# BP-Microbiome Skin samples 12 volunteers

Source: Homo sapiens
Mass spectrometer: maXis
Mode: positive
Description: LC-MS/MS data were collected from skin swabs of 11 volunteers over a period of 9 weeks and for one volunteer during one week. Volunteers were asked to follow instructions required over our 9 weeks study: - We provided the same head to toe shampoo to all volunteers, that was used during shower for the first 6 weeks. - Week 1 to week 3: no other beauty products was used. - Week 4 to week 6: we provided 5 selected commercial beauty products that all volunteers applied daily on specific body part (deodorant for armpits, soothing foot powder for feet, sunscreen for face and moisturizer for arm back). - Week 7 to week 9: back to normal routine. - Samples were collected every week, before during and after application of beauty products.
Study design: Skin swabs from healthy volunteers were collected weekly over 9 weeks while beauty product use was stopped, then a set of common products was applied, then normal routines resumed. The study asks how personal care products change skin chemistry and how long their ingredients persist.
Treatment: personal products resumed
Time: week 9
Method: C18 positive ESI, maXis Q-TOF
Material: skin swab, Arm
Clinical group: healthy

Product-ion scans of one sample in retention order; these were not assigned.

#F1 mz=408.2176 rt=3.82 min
127.0772:50 145.0980:62 176.0727:51 185.0528:50 227.1293:59 243.0497:48 259.0997:54 321.6932:63 372.9784:54 373.1814:100

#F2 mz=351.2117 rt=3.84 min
111.0769:17 133.0806:17 173.1543:17 223.1264:22 249.1370:20 250.0509:19 259.0614:18 285.1298:23 293.1442:17 351.2148:100

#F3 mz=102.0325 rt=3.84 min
84.9626:36 88.0211:100 97.0280:40

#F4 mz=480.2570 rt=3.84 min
80.0498:32 179.0049:38 233.1151:31 243.1458:30 283.1703:100 333.1642:33 341.1324:30 341.2462:37 441.1463:30 443.2448:30

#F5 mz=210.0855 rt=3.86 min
91.0525:22 137.1380:31 149.0274:34 149.0613:36 175.0927:100 175.1400:49 183.0811:44 193.0858:48

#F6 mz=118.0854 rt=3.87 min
113.9593:8 118.0841:100

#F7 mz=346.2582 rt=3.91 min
109.1037:100 123.0786:45 175.1401:44 184.0750:66 187.1164:48 189.1276:52 193.8297:49 293.2105:47 311.2175:60 312.2199:74

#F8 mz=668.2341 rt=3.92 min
97.0593:62 175.0874:55 262.0937:51 291.1699:51 292.0695:51 451.2533:53 470.5729:55 540.8230:54 600.8758:100 630.1898:53

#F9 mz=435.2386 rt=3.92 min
141.1171:64 149.0565:68 162.0658:69 183.0327:65 187.0674:69 195.9805:73 244.1324:79 265.1038:62 377.2480:100 421.3565:62

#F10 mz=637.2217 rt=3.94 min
101.0558:18 237.1295:20 245.0994:22 293.1849:19 412.1122:20 440.1422:28 620.1793:17 635.3299:17 635.3577:28 637.2297:100

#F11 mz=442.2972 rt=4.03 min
127.0705:41 139.0795:52 147.1045:78 148.1213:37 160.0829:42 187.1274:43 209.1467:52 223.1086:48 224.0062:41 442.2959:100

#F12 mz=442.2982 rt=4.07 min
123.0799:80 162.0583:93 187.1492:100 239.0898:80 257.1293:83 258.0354:76 311.0542:94 319.1811:76 386.2360:96 401.8660:87

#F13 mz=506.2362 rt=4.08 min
75.0919:52 133.0875:52 213.1105:48 233.0735:50 249.1465:50 283.1494:49 287.1744:51 309.1495:100 471.3671:48 489.2727:52

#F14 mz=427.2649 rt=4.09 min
123.1174:10 153.0906:11 156.9916:13 179.0980:11 192.8623:11 200.0648:11 221.0999:11 290.1601:11 383.1984:11 427.2678:100

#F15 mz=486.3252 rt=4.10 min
103.0780:37 124.0832:37 153.0882:27 167.0692:37 170.1202:27 255.1630:27 335.1774:29 443.8854:27 471.2634:30 486.3221:100

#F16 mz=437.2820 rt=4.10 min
124.1186:76 125.1017:100 177.0951:84 193.0888:91 274.0777:90 379.0614:80 384.7215:94 404.2526:73 419.2845:76 435.2646:79

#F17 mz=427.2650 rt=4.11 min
123.1238:42 140.0691:50 175.1268:36 181.1254:39 183.0927:38 233.1117:42 285.1595:40 327.6927:38 395.2456:55 427.2606:100

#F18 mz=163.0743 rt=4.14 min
86.9604:43 105.0311:60 106.0337:45 106.9589:41 119.9767:50 143.9937:34 163.0728:100

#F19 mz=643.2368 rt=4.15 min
173.0521:48 181.0458:45 239.0649:43 283.1190:49 291.0070:48 291.1935:44 297.1157:51 417.1510:100 418.1754:49 493.1669:44

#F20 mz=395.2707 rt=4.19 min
118.0847:100 119.0923:32 199.1186:43 199.1438:26 211.0977:29 240.1424:27 278.1907:32 283.2032:25 289.1488:31 393.2297:47

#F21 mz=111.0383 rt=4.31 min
74.9696:34 87.0012:54 91.0241:50 100.0328:100 109.0144:49

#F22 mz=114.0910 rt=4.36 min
80.0284:41 86.9252:39 88.0259:37 101.0398:38 114.0895:100

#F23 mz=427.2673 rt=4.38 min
93.0705:41 111.0789:29 140.0614:33 240.1204:31 324.1508:30 343.1287:39 370.2496:29 384.1599:37 425.2401:38 427.2621:100

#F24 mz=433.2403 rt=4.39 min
189.1108:24 209.1494:13 227.1261:34 228.1369:18 235.1348:18 245.1387:100 246.1391:25 251.0893:13 397.2223:15 415.2329:56

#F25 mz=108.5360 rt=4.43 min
89.9765:77 96.0105:97 98.8953:44 105.0168:100

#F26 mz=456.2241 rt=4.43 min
135.0764:41 183.1002:48 239.1275:100 240.1316:40 261.1390:42 273.1768:43 312.1456:47 324.9820:38 331.0414:38 436.0299:47

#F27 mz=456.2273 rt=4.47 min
144.0010:45 161.1057:59 275.1946:46 355.1113:51 383.1946:48 387.2407:44 435.2705:45 437.2179:44 453.3253:44 456.2242:100

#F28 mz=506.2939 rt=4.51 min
126.0485:65 131.0656:81 163.0163:100 165.1451:76 223.1263:68 227.1202:93 445.2476:64 472.2500:64 472.2657:74 495.2180:89

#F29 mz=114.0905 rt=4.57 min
78.2388:16 114.0906:100

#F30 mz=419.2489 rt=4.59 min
111.0809:33 179.1084:30 212.8945:31 218.1211:27 229.1736:36 299.0685:29 305.1670:31 359.2018:29 387.2328:100 403.3690:33
